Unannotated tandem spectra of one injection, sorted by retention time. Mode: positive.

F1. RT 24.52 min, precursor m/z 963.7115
strong (>30%): 963.7115

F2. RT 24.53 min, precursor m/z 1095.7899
strong (>30%): 1095.7894
weak (<5%): 813.5364

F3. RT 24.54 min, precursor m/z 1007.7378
strong (>30%): 1007.7359
weak (<5%): 725.4788 727.4938 799.5161

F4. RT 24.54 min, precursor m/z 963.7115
strong (>30%): 963.7106

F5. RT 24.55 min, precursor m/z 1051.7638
strong (>30%): 1051.7627
weak (<5%): 769.5101 770.5096 771.5234 841.5279

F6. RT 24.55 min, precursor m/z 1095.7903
strong (>30%): 1095.7896
weak (<5%): 815.5485

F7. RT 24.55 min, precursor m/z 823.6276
strong (>30%): 823.6268

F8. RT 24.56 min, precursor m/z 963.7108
strong (>30%): 963.7111

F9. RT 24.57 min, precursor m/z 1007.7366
strong (>30%): 1007.7375
weak (<5%): 725.4816 727.4973

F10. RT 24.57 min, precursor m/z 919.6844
strong (>30%): 919.6855
weak (<5%): 226.9516

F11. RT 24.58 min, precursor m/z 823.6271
strong (>30%): 823.6287
weak (<5%): 265.9640

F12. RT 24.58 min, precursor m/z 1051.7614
strong (>30%): 1051.7642
weak (<5%): 769.5082 771.5222 772.5292

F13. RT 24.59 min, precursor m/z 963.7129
strong (>30%): 963.7133

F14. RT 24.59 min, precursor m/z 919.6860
strong (>30%): 919.6860

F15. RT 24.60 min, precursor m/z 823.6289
strong (>30%): 823.6287
weak (<5%): 265.9622

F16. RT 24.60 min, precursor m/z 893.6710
strong (>30%): 893.6709
weak (<5%): 226.9518 265.9633 825.6945 826.6959

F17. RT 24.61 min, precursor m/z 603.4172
strong (>30%): 603.4169
weak (<5%): 129.9879 226.9514 265.9629

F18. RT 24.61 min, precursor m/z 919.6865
strong (>30%): 919.6860

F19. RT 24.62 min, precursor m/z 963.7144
strong (>30%): 963.7114

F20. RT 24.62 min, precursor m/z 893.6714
strong (>30%): 893.6700
weak (<5%): 226.9513 265.9632 825.6976 826.6985

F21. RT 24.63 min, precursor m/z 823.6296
strong (>30%): 823.6276
weak (<5%): 226.9520 265.9621

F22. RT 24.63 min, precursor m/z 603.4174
strong (>30%): 603.4163
medium (5-30%): 265.9626
weak (<5%): 90.9766 129.9884 226.9529

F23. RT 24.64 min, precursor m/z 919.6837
strong (>30%): 919.6855

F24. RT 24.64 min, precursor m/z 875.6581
strong (>30%): 875.6594
weak (<5%): 90.9771 226.9515 265.9638

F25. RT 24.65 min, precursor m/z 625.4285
strong (>30%): 625.4288
weak (<5%): 622.9305

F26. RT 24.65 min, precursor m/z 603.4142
strong (>30%): 603.4158
medium (5-30%): 265.9624
weak (<5%): 90.9766 129.9872 226.9524

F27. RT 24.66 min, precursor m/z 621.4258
strong (>30%): 621.4269
medium (5-30%): 619.4408
weak (<5%): 309.2804

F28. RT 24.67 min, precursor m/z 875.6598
strong (>30%): 875.6588
weak (<5%): 226.9523

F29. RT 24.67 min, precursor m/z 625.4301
strong (>30%): 625.4291

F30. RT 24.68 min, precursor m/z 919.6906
strong (>30%): 919.6848
weak (<5%): 265.9622

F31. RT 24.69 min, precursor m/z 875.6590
strong (>30%): 875.6596

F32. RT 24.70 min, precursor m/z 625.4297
strong (>30%): 625.4301

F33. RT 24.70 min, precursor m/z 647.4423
strong (>30%): 647.4424
weak (<5%): 129.9882 309.2788 612.4194 612.9214 644.9446

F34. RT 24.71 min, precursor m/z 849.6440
strong (>30%): 849.6446
weak (<5%): 90.9773 129.9876 226.9525 265.9629 304.9755 625.4311 647.4430 647.9467

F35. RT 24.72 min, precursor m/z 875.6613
strong (>30%): 875.6595

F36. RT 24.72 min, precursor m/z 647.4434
strong (>30%): 647.4432
weak (<5%): 307.2627 309.2795 644.9443

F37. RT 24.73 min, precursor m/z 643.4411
strong (>30%): 643.4405
weak (<5%): 95.0860 255.2331 265.9643 307.2641 309.2796

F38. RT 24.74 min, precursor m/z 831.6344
strong (>30%): 831.6332
weak (<5%): 226.9522

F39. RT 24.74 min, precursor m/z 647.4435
strong (>30%): 647.4427
weak (<5%): 307.2646 309.2798 644.9438

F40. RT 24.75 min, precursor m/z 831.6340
strong (>30%): 831.6335

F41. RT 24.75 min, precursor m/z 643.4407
strong (>30%): 643.4399
medium (5-30%): 307.2642 309.2809
weak (<5%): 255.2325 265.9622 308.2676

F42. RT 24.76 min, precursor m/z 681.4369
strong (>30%): 647.4430 647.9448 648.4465
medium (5-30%): 648.9482
weak (<5%): 615.4958

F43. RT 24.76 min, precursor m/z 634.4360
strong (>30%): 634.4350
medium (5-30%): 226.9519
weak (<5%): 90.9767 632.4387

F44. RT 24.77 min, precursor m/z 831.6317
strong (>30%): 831.6323

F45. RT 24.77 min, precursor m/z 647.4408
strong (>30%): 647.4424
weak (<5%): 307.2642 309.2796

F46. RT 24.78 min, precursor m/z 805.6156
strong (>30%): 805.6164
medium (5-30%): 647.4446 647.9442
weak (<5%): 648.4438 669.4537 669.9553

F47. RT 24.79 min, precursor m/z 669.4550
strong (>30%): 669.4557
weak (<5%): 307.2629 309.2790 603.4152 634.4346 634.9364 635.4373

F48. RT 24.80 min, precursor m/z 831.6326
strong (>30%): 831.6335

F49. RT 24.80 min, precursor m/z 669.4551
strong (>30%): 669.4566
weak (<5%): 307.2646 309.2795 634.4337 634.9363 666.9595 667.4626

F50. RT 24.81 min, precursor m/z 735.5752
strong (>30%): 735.5759
medium (5-30%): 647.4425 669.4565 669.9585 670.4602
weak (<5%): 647.9421 648.4460

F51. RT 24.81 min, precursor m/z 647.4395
strong (>30%): 647.4425
weak (<5%): 307.2641 309.2793

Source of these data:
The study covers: Alphaproteobacteria, Gammaproteobacteria, Epsilonproteobacteria, Rubrobacteridae
Acquired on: maXis
Preparation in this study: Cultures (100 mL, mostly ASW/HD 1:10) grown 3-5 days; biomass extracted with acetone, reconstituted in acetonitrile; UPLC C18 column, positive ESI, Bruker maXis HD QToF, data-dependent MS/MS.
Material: bacterial cells
Method: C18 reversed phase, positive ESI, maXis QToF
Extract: acetone extract of biomass
Data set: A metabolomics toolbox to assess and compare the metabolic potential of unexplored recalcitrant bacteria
